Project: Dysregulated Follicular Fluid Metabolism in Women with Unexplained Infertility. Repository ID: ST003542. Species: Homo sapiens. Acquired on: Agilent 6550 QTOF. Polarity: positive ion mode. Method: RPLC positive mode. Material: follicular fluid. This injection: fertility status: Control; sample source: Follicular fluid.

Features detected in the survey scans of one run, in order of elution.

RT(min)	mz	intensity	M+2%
4.10	218.054	3.2e3	-
4.10	222.112	2.8e3	-
4.10	315.130	2.6e3	-
4.10	122.059	1.8e3	-
4.10	182.077	1.5e3	-
4.10	220.051	1.4e3	-
4.10	217.059	1.3e3	-
4.10	219.056	1.2e3	-
4.10	295.122	1.2e3	-
4.10	172.057	8.6e2	-
4.10	352.230	7.2e2	-
4.17	109.075	5.5e3	-
4.17	290.194	3.1e3	-
4.17	187.144	1.9e3	-
4.17	162.091	1.6e3	-
4.17	213.072	7.8e2	-
4.17	254.822	6.0e2	-
4.17	192.927	5.6e2	-
4.17	256.819	5.3e2	-
4.25	229.067	7.1e3	-
4.25	156.101	4.7e3	-
4.25	169.085	4.3e3	-
4.25	235.095	3.8e3	-
4.25	210.112	3.7e3	-
4.25	223.062	2.0e3	-
4.25	184.133	2.0e3	-
4.25	291.139	1.2e3	-
4.25	230.106	1.1e3	-
4.25	309.236	1.0e3	-
4.25	299.148	1.0e3	-
4.25	313.160	8.0e2	-
4.25	109.028	6.7e2	-
4.25	103.038	6.1e2	-
4.25	364.721	5.5e2	-
4.34	168.064	9.5e3	-
4.34	192.104	3.7e3	-
4.34	287.162	3.4e3	-
4.34	116.106	3.4e3	-
4.34	232.093	3.3e3	-
4.34	171.100	2.0e3	-
4.34	253.141	1.9e3	-
4.34	247.104	1.8e3	-
4.34	132.101	1.8e3	-
4.34	225.111	1.5e3	-
4.34	129.103	1.4e3	-
4.34	134.061	1.3e3	-
4.34	127.111	1.1e3	-
4.34	101.018	9.1e2	-
4.34	197.078	8.2e2	-
4.34	351.153	7.9e2	-
4.41	125.096	7.3e3	-
4.41	193.083	4.0e3	-
4.41	227.127	3.9e3	-
4.41	147.044	3.2e3	-
4.41	149.059	2.8e3	-
4.41	149.095	2.7e3	-
4.41	274.163	1.9e3	-
4.41	199.094	1.7e3	-
4.41	207.099	1.6e3	-
4.41	254.194	1.6e3	-
4.41	159.043	1.6e3	-
4.41	252.143	1.3e3	-
4.41	241.103	1.0e3	-
4.41	279.120	9.6e2	-
4.41	301.177	9.4e2	-
4.41	403.173	8.2e2	-
4.41	188.126	5.9e2	-
4.49	229.103	1.1e4	-
4.49	101.059	1.0e4	-
4.49	222.030	7.3e3	-
4.49	291.194	7.2e3	-
4.49	180.020	4.6e3	-
4.49	208.132	4.4e3	-
4.49	124.083	3.0e3	-
4.49	319.188	2.8e3	-
4.49	249.110	2.7e3	-
4.49	224.027	2.6e3	-
4.49	316.174	2.6e3	-
4.49	277.100	2.4e3	-
4.49	185.116	2.2e3	-
4.49	150.091	2.1e3	-
4.49	214.147	2.0e3	-
4.49	120.086	1.8e3	-
4.49	213.110	1.5e3	-
4.49	286.163	1.3e3	-
4.49	253.105	1.3e3	-
4.49	318.188	1.3e3	-
4.49	255.119	1.2e3	-
4.49	448.231	1.0e3	-
4.49	198.116	9.9e2	-
4.49	233.078	8.6e2	-
4.49	162.111	6.1e2	-
4.56	159.080	7.8e3	-
4.56	302.115	6.3e3	-
4.56	137.132	6.1e3	-
4.56	257.056	6.0e3	-
4.56	170.117	4.1e3	-
4.56	329.154	3.0e3	-
4.56	175.036	2.9e3	-
4.56	136.074	2.4e3	-
4.56	273.106	1.9e3	-
4.56	345.154	1.8e3	-
4.56	214.087	1.8e3	-
4.56	350.214	1.3e3	-
4.56	251.161	1.2e3	-
4.56	311.146	1.0e3	-
4.56	143.107	1.0e3	-
4.56	176.110	9.6e2	-
4.56	149.131	9.6e2	-
4.56	212.019	8.4e2	-
4.64	109.065	1.1e4	-
4.64	102.091	1.0e4	-
4.64	254.093	6.3e3	-
4.64	243.118	5.9e3	-
4.64	127.074	4.9e3	-
4.64	460.215	3.9e3	-
4.64	334.220	3.0e3	-
4.64	318.225	2.8e3	-
4.64	295.150	2.7e3	-
4.64	288.177	1.9e3	-
4.64	268.209	1.4e3	-
4.64	130.121	1.3e3	-
4.64	335.163	9.9e2	-
4.64	195.063	9.3e2	-
4.64	148.079	7.2e2	-
4.71	408.271	1.1e4	-
4.71	223.131	1.0e4	-
4.71	140.107	7.4e3	-
4.71	151.075	4.9e3	-
4.71	404.262	4.8e3	-
4.71	284.204	2.9e3	-
4.71	173.079	2.4e3	-
4.71	385.196	2.3e3	-
4.71	161.060	1.6e3	-
4.71	257.097	1.6e3	-
4.71	381.222	1.2e3	-
4.71	328.199	1.2e3	-
4.71	362.211	1.1e3	-
4.71	252.195	1.1e3	-
4.78	125.015	1.1e4	-
4.78	207.056	9.8e3	-
4.78	189.101	8.2e3	-
4.78	135.116	7.1e3	-
4.78	315.133	7.0e3	-
4.78	363.161	6.3e3	-
4.78	280.153	6.2e3	-
4.78	298.221	4.6e3	-
4.78	179.067	4.6e3	-
4.78	301.117	4.4e3	-
4.78	348.234	3.9e3	-
4.78	147.079	2.7e3	-
4.78	336.236	2.4e3	-
4.78	234.184	2.1e3	-
4.78	171.113	1.9e3	-
4.78	123.044	1.6e3	-
4.78	351.283	1.6e3	-
4.78	303.193	1.6e3	-
4.78	360.234	1.4e3	-
4.78	211.094	1.4e3	-
4.78	320.241	1.4e3	-
4.78	255.117	1.3e3	-
4.78	410.284	1.0e3	-
4.78	290.230	9.7e2	-
4.78	165.053	8.2e2	-
4.85	268.153	1.0e4	-
4.85	163.074	9.1e3	-
4.85	132.972	7.0e3	-
4.85	145.064	4.5e3	-
4.85	216.158	3.3e3	-
4.85	344.205	3.0e3	-
4.85	174.148	2.6e3	-
4.85	141.126	1.4e3	-
4.85	200.127	1.3e3	-
4.85	373.232	1.3e3	-
4.85	281.170	1.2e3	-
4.85	288.143	1.2e3	-
4.91	121.028	9.5e3	-
4.91	365.228	6.7e3	-
4.91	113.096	6.2e3	-
4.91	144.137	3.3e3	-
4.91	156.138	2.5e3	-
4.91	284.148	2.1e3	-
4.91	131.069	2.0e3	-
4.91	198.154	1.8e3	-
4.91	152.108	1.8e3	-
4.91	214.143	1.3e3	-
4.97	236.199	1.0e4	-
4.97	238.139	8.7e3	-
4.97	151.147	8.1e3	-
4.97	223.095	5.7e3	-
4.97	142.121	5.6e3	-
4.97	287.109	5.6e3	-
4.97	271.151	5.1e3	-
4.97	133.085	4.7e3	-
4.97	332.206	4.6e3	-
4.97	257.134	3.6e3	-
4.97	313.212	3.1e3	-
4.97	103.075	2.2e3	-
4.97	260.220	2.0e3	-
4.97	265.140	1.9e3	-
